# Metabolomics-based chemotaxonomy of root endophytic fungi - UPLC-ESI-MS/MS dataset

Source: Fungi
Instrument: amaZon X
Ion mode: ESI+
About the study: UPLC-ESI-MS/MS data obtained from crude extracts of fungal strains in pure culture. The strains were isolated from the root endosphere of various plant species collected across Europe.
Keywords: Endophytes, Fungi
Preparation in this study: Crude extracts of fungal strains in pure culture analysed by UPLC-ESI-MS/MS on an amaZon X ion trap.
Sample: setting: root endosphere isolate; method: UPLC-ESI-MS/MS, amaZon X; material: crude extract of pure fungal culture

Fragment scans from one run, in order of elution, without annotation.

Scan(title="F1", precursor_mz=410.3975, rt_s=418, m_z=[150.1545, 151.1781, 178.1839, 204.1908, 205.1846, 267.1853, 378.3223, 379.2074, 390.3010, 391.3722, 392.3064, 393.2909, 394.2748, 408.2468], y=[79, 9, 10, 51, 8, 9, 27, 9, 6, 10, 84, 100, 23, 7])

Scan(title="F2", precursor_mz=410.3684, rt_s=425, m_z=[150.1382, 178.1477, 191.2221, 204.1855, 267.0567, 378.2904, 379.3185, 390.3304, 392.3215, 393.2718, 394.1958, 394.3677, 395.2873, 408.2436], y=[84, 7, 7, 51, 6, 29, 12, 5, 95, 100, 19, 7, 11, 8])

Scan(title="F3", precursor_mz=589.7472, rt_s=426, m_z=[181.1987, 209.0997, 268.1431, 294.0532, 321.8044, 322.1817, 323.2296, 381.2758, 393.2125, 394.1979, 478.2954, 506.2279, 544.2704, 545.3643], y=[9, 24, 9, 11, 11, 90, 15, 21, 100, 9, 9, 63, 10, 6])

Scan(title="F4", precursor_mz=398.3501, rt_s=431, m_z=[133.1671, 161.1536, 172.0219, 197.1632, 199.1633, 213.1025, 253.1766, 277.1468, 301.2097, 320.1162, 366.0540, 368.0022, 379.1760, 396.2876], y=[7, 54, 9, 10, 8, 14, 12, 8, 7, 11, 13, 7, 17, 100])

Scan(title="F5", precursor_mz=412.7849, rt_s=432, m_z=[120.0184, 150.1194, 176.1556, 177.1610, 178.1535, 191.1823, 204.1509, 205.1442, 326.1989, 380.3331, 382.2892, 394.2738, 395.2760, 396.3053], y=[7, 100, 12, 6, 10, 12, 99, 9, 11, 13, 68, 52, 18, 57])

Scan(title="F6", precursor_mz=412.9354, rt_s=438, m_z=[150.1683, 151.0991, 164.1333, 176.1034, 191.1654, 204.1497, 205.1794, 324.2207, 353.2832, 380.2778, 381.3275, 394.3051, 395.3150, 396.3099], y=[100, 14, 6, 9, 14, 53, 5, 7, 6, 70, 22, 97, 49, 14])

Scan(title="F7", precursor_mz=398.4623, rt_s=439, m_z=[152.1457, 161.0805, 271.1692, 322.1588, 327.2174, 337.1736, 340.1534, 350.0971, 368.1040, 379.2385, 380.2079, 382.2035, 386.0482, 396.2961], y=[10, 11, 9, 10, 15, 10, 16, 14, 33, 17, 10, 17, 10, 100])

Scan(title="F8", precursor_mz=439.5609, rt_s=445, m_z=[165.1684, 231.1475, 269.1376, 281.1410, 287.1557, 321.1708, 354.0984, 403.2319, 405.2805, 419.2448, 420.1994, 421.2515, 422.2531, 423.1833], y=[25, 15, 12, 14, 48, 14, 17, 19, 17, 22, 29, 100, 41, 16])

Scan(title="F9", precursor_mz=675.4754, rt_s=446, m_z=[585.3516, 586.3690, 603.3325, 611.3458, 613.3123, 629.3449, 631.2985, 632.2908, 633.2754, 639.3188, 647.3691, 648.3678, 657.3425, 658.3251], y=[21, 9, 10, 5, 14, 13, 100, 37, 5, 9, 16, 8, 68, 26])

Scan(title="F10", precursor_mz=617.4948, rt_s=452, m_z=[181.1666, 209.0899, 294.1273, 296.1540, 322.1544, 323.1203, 392.4166, 393.1942, 394.1770, 409.2229, 420.7798, 421.2058, 422.1850, 599.3398], y=[14, 15, 10, 9, 90, 19, 4, 36, 4, 9, 7, 100, 18, 3])

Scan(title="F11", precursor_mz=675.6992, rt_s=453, m_z=[528.3230, 585.3649, 586.3435, 603.3477, 613.3063, 629.3957, 630.3531, 631.3146, 632.2762, 639.3161, 647.3732, 657.3536, 658.3198, 659.2682], y=[10, 20, 10, 7, 16, 15, 7, 100, 30, 7, 11, 76, 23, 6])

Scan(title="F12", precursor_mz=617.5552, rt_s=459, m_z=[181.1166, 209.1500, 294.0331, 296.0500, 322.1439, 323.1149, 392.2923, 393.2243, 394.2569, 409.2618, 420.4947, 421.2207, 422.1958, 599.3341], y=[11, 17, 6, 6, 100, 16, 4, 28, 8, 15, 3, 96, 15, 4])
